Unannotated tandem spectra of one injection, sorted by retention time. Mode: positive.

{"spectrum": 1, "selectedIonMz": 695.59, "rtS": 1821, "peaks": [[264.72,0.19],[282.67,0.28],[341.07,0.20],[484.83,0.37],[538.00,0.45],[560.65,0.28],[572.91,0.16],[580.01,0.28],[584.49,0.41],[606.65,0.26],[672.68,0.59],[673.31,0.19],[686.81,0.66],[695.38,1.00]]}

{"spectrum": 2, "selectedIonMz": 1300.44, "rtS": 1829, "peaks": [[384.67,0.05],[396.74,0.09],[440.74,0.05],[495.91,0.05],[524.14,0.05],[572.56,0.10],[1194.93,0.16],[1283.21,1.00],[1300.82,0.29]]}

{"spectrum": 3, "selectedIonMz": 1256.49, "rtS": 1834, "peaks": [[396.77,0.09],[573.02,0.09],[909.76,0.22],[1019.03,0.14],[1056.60,0.07],[1098.03,0.08],[1151.48,0.16],[1239.21,1.00],[1256.37,0.23]]}

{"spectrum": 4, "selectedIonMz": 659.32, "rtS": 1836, "peaks": [[220.31,0.17],[242.82,0.47],[264.37,0.08],[308.83,0.15],[355.52,0.27],[377.45,0.43],[405.30,0.32],[411.87,0.22],[458.37,0.87],[489.54,0.05],[524.42,0.09],[600.89,0.59],[650.59,0.83],[652.11,1.00]]}

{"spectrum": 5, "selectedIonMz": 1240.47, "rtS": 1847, "peaks": [[375.94,0.12],[572.73,0.17],[815.36,0.18],[842.92,0.22],[1195.13,1.00],[1223.11,0.11]]}

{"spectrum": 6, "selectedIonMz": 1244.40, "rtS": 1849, "peaks": [[353.70,0.94],[814.92,1.00],[1211.81,0.45]]}

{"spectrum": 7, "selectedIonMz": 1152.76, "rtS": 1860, "peaks": [[385.04,0.15],[396.70,0.14],[441.04,0.08],[874.23,0.08],[886.95,0.05],[1089.09,0.10],[1107.26,1.00],[1152.40,0.63],[1153.10,0.05]]}

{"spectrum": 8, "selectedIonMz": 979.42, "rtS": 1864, "peaks": [[499.18,0.10],[522.81,0.12],[574.17,0.14],[699.90,0.06],[700.74,0.41],[823.73,0.23],[935.86,0.08],[943.22,0.04],[947.58,0.29],[979.52,1.00]]}

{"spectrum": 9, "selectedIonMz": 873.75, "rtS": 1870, "peaks": [[576.57,0.31],[593.10,0.94],[788.01,1.00],[856.52,0.40]]}

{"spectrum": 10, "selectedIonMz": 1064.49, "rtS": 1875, "peaks": [[660.94,0.17],[1019.10,0.38],[1064.22,1.00]]}

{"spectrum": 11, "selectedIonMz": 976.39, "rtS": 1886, "peaks": [[308.40,0.09],[352.73,0.06],[384.91,0.04],[458.94,0.05],[666.84,0.04],[679.09,0.13],[931.13,1.00],[976.58,0.26]]}

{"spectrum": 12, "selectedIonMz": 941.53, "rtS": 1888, "peaks": [[328.27,0.06],[458.36,0.03],[609.70,0.06],[630.87,0.10],[657.77,0.12],[689.75,0.08],[743.32,0.04],[798.76,0.11],[817.78,0.02],[866.89,0.08],[881.48,0.02],[883.55,0.06],[899.68,0.04],[941.29,1.00]]}

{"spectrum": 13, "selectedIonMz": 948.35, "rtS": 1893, "peaks": [[308.70,0.08],[352.64,0.13],[600.90,0.09],[667.27,0.06],[679.13,0.11],[698.30,0.08],[707.93,0.20],[799.04,0.06],[822.01,0.09],[843.09,0.06],[882.22,0.06],[887.46,0.06],[931.12,1.00],[948.27,0.24]]}

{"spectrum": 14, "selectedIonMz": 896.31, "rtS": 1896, "peaks": [[468.91,0.08],[550.21,0.24],[578.46,0.07],[654.44,0.49],[727.12,0.05],[759.45,0.07],[763.96,0.14],[801.71,0.06],[849.75,0.06],[878.46,0.33],[896.51,1.00]]}

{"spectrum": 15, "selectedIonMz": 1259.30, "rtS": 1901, "peaks": [[677.11,0.10],[922.19,0.06],[930.45,0.07],[1117.20,0.07],[1138.30,0.21],[1177.26,0.11],[1212.82,0.04],[1224.12,0.09],[1259.53,1.00]]}

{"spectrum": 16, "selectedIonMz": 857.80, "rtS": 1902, "peaks": [[283.10,0.33],[343.68,0.20],[496.18,0.41],[507.72,0.11],[608.84,0.15],[728.52,0.73],[769.76,1.00],[772.56,0.30],[789.85,0.38],[798.05,0.10],[814.25,0.32],[824.96,0.10],[856.16,0.27],[858.15,0.62]]}

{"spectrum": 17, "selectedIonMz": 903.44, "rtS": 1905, "peaks": [[352.17,0.08],[504.71,0.07],[600.92,0.03],[782.02,0.03],[803.34,0.07],[817.58,0.10],[857.26,0.13],[860.07,0.03],[869.66,0.05],[873.46,0.03],[875.27,0.05],[883.17,0.12],[886.85,0.03],[903.53,1.00]]}

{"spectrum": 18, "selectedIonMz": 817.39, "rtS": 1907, "peaks": [[384.85,0.08],[529.42,0.10],[568.80,0.09],[598.32,0.10],[657.24,0.10],[711.96,0.08],[714.64,0.22],[737.06,0.14],[743.49,0.06],[758.23,0.26],[771.75,0.22],[799.15,1.00],[800.22,0.29],[817.25,0.48]]}

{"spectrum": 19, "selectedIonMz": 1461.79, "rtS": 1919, "peaks": [[824.27,0.61],[1151.57,0.32],[1164.27,0.14],[1196.11,0.17],[1236.66,0.11],[1265.92,0.53],[1280.65,0.45],[1317.62,0.17],[1333.65,0.13],[1376.02,0.36],[1416.66,0.22],[1425.38,0.17],[1443.23,0.20],[1461.67,1.00]]}

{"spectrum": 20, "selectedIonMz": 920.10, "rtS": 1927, "peaks": [[383.55,0.09],[394.18,0.08],[416.47,0.09],[526.98,0.05],[538.75,0.09],[640.87,0.35],[833.71,0.16],[850.61,0.20],[856.42,0.24],[858.79,0.07],[875.19,0.20],[882.59,0.17],[883.21,0.08],[920.49,1.00]]}

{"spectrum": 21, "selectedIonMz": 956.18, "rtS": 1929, "peaks": [[467.86,0.28],[476.68,0.60],[480.55,0.43],[487.23,0.16],[590.99,0.21],[655.96,1.00],[678.05,0.69],[774.96,0.27],[818.83,0.41],[826.07,0.17],[925.75,0.37],[926.44,0.65],[928.79,0.11],[955.85,0.93]]}

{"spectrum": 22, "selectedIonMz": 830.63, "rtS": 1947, "peaks": [[271.22,0.09],[298.62,0.17],[331.49,0.12],[483.99,0.07],[686.69,0.09],[688.16,0.13],[688.94,0.05],[693.71,0.05],[744.92,0.58],[746.19,0.30],[771.62,0.10],[772.97,0.25],[793.91,0.06],[830.67,1.00]]}

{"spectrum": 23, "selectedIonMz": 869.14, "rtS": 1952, "peaks": [[486.79,0.15],[523.79,0.05],[531.16,0.04],[559.17,0.13],[591.09,1.00],[693.80,0.05],[721.56,0.07],[748.08,0.09],[836.97,0.07],[869.37,0.10]]}

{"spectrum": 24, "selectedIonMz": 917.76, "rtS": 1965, "peaks": [[680.64,0.34],[683.09,0.12],[746.65,0.22],[747.71,0.22],[780.83,0.36],[792.34,0.29],[825.92,0.14],[826.80,0.32],[832.04,0.81],[832.68,0.21],[858.82,0.36],[888.38,0.12],[898.66,0.54],[917.51,1.00]]}

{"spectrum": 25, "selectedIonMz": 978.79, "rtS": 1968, "peaks": [[612.74,0.55],[613.86,0.20],[626.36,0.17],[667.84,0.16],[700.23,0.82],[873.26,0.06],[894.19,0.30],[932.16,0.20],[946.12,1.00],[947.18,0.82],[961.19,0.11]]}

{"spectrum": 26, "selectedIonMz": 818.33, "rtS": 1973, "peaks": [[264.60,0.02],[318.77,0.05],[408.01,0.06],[410.30,0.02],[527.05,0.18],[538.24,0.03],[581.87,0.04],[695.09,0.03],[715.75,0.05],[733.28,0.05],[759.35,0.03],[761.23,0.07],[818.32,1.00]]}

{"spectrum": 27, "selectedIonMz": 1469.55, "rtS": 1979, "peaks": [[614.79,0.22],[838.99,0.11],[882.14,0.21],[1190.07,0.35],[1226.21,0.18],[1245.98,0.05],[1354.68,0.42],[1418.20,0.20],[1439.24,1.00],[1469.24,0.16],[1469.85,0.17]]}

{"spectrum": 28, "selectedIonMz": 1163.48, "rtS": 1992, "peaks": [[530.79,0.04],[591.13,0.11],[742.89,0.02],[866.22,0.19],[884.94,0.15],[887.20,0.04],[917.46,0.05],[1163.29,1.00]]}

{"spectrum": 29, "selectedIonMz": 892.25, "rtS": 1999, "peaks": [[362.87,0.10],[569.00,0.09],[596.91,0.17],[612.90,1.00],[613.71,0.19],[765.10,0.20],[806.36,0.14],[807.31,0.16],[824.11,0.23],[854.24,0.08],[854.92,0.08],[859.21,0.17],[873.46,0.09],[891.95,0.35]]}

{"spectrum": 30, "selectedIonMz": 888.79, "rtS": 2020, "peaks": [[500.10,0.14],[502.79,0.35],[610.98,0.22],[616.33,0.25],[667.63,0.15],[754.03,0.16],[802.99,0.54],[829.75,0.13],[842.14,0.41],[848.76,0.19],[865.69,0.22],[869.07,0.32],[887.22,1.00],[888.58,0.92]]}

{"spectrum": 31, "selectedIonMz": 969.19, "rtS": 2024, "peaks": [[596.63,0.12],[644.63,0.18],[674.89,0.06],[776.63,0.04],[779.69,0.08],[818.19,0.04],[831.95,0.26],[833.22,0.12],[883.93,0.52],[901.58,0.06],[941.62,0.15],[950.22,0.09],[967.53,0.23],[969.43,1.00]]}

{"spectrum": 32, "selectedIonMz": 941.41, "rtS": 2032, "peaks": [[334.84,0.07],[524.78,0.21],[541.15,0.10],[571.28,0.20],[662.04,0.09],[686.19,0.32],[720.02,0.15],[789.28,0.11],[805.09,0.18],[832.16,0.13],[856.00,0.26],[897.21,0.18],[906.54,0.21],[941.21,1.00]]}

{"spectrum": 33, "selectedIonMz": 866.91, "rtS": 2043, "peaks": [[489.51,0.36],[731.09,0.93],[749.22,0.91],[780.95,0.15],[838.09,0.44],[865.24,1.00]]}

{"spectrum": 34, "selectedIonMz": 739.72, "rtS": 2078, "peaks": [[523.07,0.02],[615.58,0.04],[653.45,0.02],[737.85,0.06],[739.43,1.00]]}

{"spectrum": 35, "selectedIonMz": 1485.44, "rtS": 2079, "peaks": [[869.55,0.90],[871.27,0.41],[928.16,0.33],[1182.37,0.74],[1229.00,0.37],[1251.22,0.59],[1368.40,0.79],[1379.71,0.75],[1397.54,1.00],[1400.26,0.76],[1427.75,0.97],[1442.54,0.51],[1454.32,0.30],[1485.07,0.48]]}

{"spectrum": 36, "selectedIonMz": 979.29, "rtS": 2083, "peaks": [[614.10,0.04],[667.99,0.08],[677.47,0.10],[701.02,0.28],[750.00,0.06],[862.90,0.11],[866.60,0.07],[903.28,0.08],[947.22,0.95],[948.14,0.10],[979.33,1.00]]}

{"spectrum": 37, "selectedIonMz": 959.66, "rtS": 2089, "peaks": [[437.94,0.22],[536.33,0.94],[550.24,1.00],[572.05,0.19],[604.24,0.77],[731.79,0.16],[745.12,0.29],[831.13,0.29],[853.06,0.45],[869.44,0.19],[912.56,0.26],[915.30,0.56],[923.05,0.68],[930.53,0.42]]}

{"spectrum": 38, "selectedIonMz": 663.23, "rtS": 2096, "peaks": [[495.08,0.19],[550.90,0.41],[607.04,1.00],[663.16,0.06]]}

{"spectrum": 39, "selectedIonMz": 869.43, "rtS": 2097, "peaks": [[535.26,0.05],[591.04,1.00],[869.30,0.11]]}

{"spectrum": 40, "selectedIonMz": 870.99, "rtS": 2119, "peaks": [[473.14,0.10],[532.21,0.06],[591.16,0.58],[592.03,1.00],[593.26,0.14],[870.82,0.04]]}

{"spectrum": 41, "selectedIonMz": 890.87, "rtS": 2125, "peaks": [[447.17,0.05],[537.27,0.56],[609.71,0.05],[612.94,1.00],[706.20,0.04],[889.14,0.20]]}

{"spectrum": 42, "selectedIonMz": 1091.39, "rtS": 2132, "peaks": [[591.02,0.19],[813.28,0.48],[869.38,0.03],[886.17,0.04],[1023.64,0.02],[1047.05,0.06],[1091.55,1.00]]}

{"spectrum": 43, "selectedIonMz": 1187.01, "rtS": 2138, "peaks": [[908.17,0.19],[1154.04,0.70],[1187.26,1.00]]}

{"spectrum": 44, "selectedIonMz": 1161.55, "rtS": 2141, "peaks": [[789.55,0.19],[865.06,0.20],[883.02,0.69],[1161.21,1.00],[1161.82,0.06]]}

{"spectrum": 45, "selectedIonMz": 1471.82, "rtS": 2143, "peaks": [[651.54,0.27],[839.19,0.82],[866.16,1.00],[870.53,0.39],[958.07,0.23],[1010.27,0.47],[1066.59,0.32],[1192.13,0.49],[1194.54,0.53],[1284.79,0.67],[1385.82,0.88],[1387.78,0.27],[1452.62,0.35]]}

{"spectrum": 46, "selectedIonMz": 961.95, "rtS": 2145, "peaks": [[637.75,0.03],[825.42,0.09],[877.10,0.04],[901.23,0.06],[903.47,0.07],[930.49,0.09],[944.33,0.01],[961.79,1.00]]}

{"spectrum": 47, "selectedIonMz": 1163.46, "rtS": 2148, "peaks": [[457.38,0.07],[590.77,0.11],[866.95,0.08],[885.25,0.54],[1103.36,0.04],[1163.44,1.00]]}

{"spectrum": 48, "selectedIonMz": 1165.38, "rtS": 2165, "peaks": [[761.50,0.44],[783.50,0.13],[865.42,0.26],[870.33,0.30],[885.84,1.00],[887.41,0.36]]}

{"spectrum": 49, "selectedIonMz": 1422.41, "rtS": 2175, "peaks": [[639.29,0.16],[786.68,0.07],[1132.88,0.04],[1184.58,0.14],[1211.31,0.08],[1268.22,0.17],[1309.64,0.07],[1315.14,0.21],[1333.09,0.27],[1364.24,0.15],[1420.58,0.31],[1422.48,1.00]]}

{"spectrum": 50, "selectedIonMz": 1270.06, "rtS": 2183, "peaks": [[939.04,0.13],[992.38,0.13],[1270.33,1.00]]}

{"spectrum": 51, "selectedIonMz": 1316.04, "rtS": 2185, "peaks": [[908.17,0.90],[1036.74,0.19],[1185.26,0.27],[1230.79,0.20],[1251.81,0.40],[1316.37,1.00]]}

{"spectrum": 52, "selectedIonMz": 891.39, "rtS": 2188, "peaks": [[385.17,0.04],[537.24,0.21],[569.08,0.10],[577.75,0.05],[610.99,0.06],[612.16,0.06],[612.94,1.00],[613.92,0.31],[891.31,0.15]]}

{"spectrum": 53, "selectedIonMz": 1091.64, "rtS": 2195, "peaks": [[502.48,0.07],[635.49,0.12],[773.48,0.05],[813.13,1.00],[868.55,0.16],[1091.57,0.87]]}

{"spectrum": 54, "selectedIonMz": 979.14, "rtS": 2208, "peaks": [[613.23,0.23],[640.79,0.08],[667.91,0.22],[699.85,0.20],[700.99,0.41],[919.38,0.14],[920.29,0.04],[947.17,1.00],[979.35,0.86]]}

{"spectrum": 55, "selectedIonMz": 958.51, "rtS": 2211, "peaks": [[350.92,0.72],[486.92,0.10],[496.57,0.28],[549.11,0.09],[593.01,0.25],[599.99,0.10],[645.25,0.24],[679.91,0.15],[840.49,0.06],[873.80,0.06],[922.86,0.50],[941.51,0.12],[958.62,1.00]]}

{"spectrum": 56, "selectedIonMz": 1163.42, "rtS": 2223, "peaks": [[866.02,0.05],[869.28,0.25],[884.12,0.24],[885.09,1.00],[1163.63,0.80]]}

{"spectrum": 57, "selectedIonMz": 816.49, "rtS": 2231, "peaks": [[390.70,0.02],[650.32,0.06],[694.42,0.06],[695.54,0.02],[713.28,0.04],[735.40,0.05],[741.14,0.11],[741.98,0.08],[771.08,0.02],[816.28,1.00]]}

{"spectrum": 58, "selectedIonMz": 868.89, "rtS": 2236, "peaks": [[531.38,0.05],[558.89,0.05],[579.29,0.14],[591.13,1.00],[640.42,0.04],[809.48,0.14],[868.74,0.17]]}

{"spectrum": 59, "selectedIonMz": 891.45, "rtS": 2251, "peaks": [[537.03,0.31],[538.22,0.06],[597.00,0.08],[612.93,1.00],[613.95,0.35],[615.89,0.08],[725.36,0.07],[845.21,0.07],[873.39,0.16],[891.34,0.68]]}

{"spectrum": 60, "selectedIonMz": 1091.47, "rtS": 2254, "peaks": [[591.01,0.29],[813.15,1.00],[868.99,0.18],[869.75,0.13],[1091.46,0.85]]}

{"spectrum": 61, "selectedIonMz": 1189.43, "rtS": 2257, "peaks": [[590.89,0.25],[910.19,0.03],[910.99,0.11],[1171.68,0.02],[1189.43,1.00]]}

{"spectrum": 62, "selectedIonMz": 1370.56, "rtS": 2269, "peaks": [[848.08,0.22],[921.38,0.19],[986.24,0.07],[1049.11,0.05],[1073.34,0.23],[1076.99,0.06],[1114.75,0.08],[1227.64,0.06],[1354.41,0.06],[1370.51,1.00]]}

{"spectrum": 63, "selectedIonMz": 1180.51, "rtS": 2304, "peaks": [[901.18,0.11],[1180.61,1.00]]}

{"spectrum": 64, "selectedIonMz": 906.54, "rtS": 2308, "peaks": [[494.73,0.34],[628.83,0.85],[667.74,0.19],[888.42,0.24],[906.51,1.00]]}

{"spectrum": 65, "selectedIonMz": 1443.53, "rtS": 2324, "peaks": [[577.26,0.06],[888.18,0.15],[937.36,0.22],[1018.44,0.52],[1103.32,0.16],[1124.55,0.20],[1136.39,0.16],[1164.29,0.15],[1315.98,0.09],[1326.66,0.18],[1351.18,0.14],[1379.10,0.10],[1424.66,0.09],[1443.36,1.00]]}

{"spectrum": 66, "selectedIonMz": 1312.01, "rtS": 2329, "peaks": [[537.87,0.23],[697.20,0.57],[793.51,0.34],[915.48,0.62],[985.87,0.43],[1002.33,1.00],[1015.52,0.69],[1085.12,0.15],[1310.24,0.35]]}

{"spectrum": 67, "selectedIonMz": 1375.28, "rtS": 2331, "peaks": [[555.56,0.44],[592.25,0.15],[632.76,0.05],[903.35,0.19],[977.46,0.19],[1094.28,0.17],[1095.81,0.14],[1182.33,0.07],[1207.01,0.07],[1214.07,0.17],[1357.48,0.57],[1375.61,1.00]]}

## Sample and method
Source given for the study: six distinct collections of cyanobacteria
Acquired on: LCQ Classic
Preparation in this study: Cyanobacterial extracts fractionated into nine fractions by polarity; LC-MS/MS on an LCQ Classic.
Sample: fraction: I
Data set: Molecular networking as a dereplication strategy-Figure 3
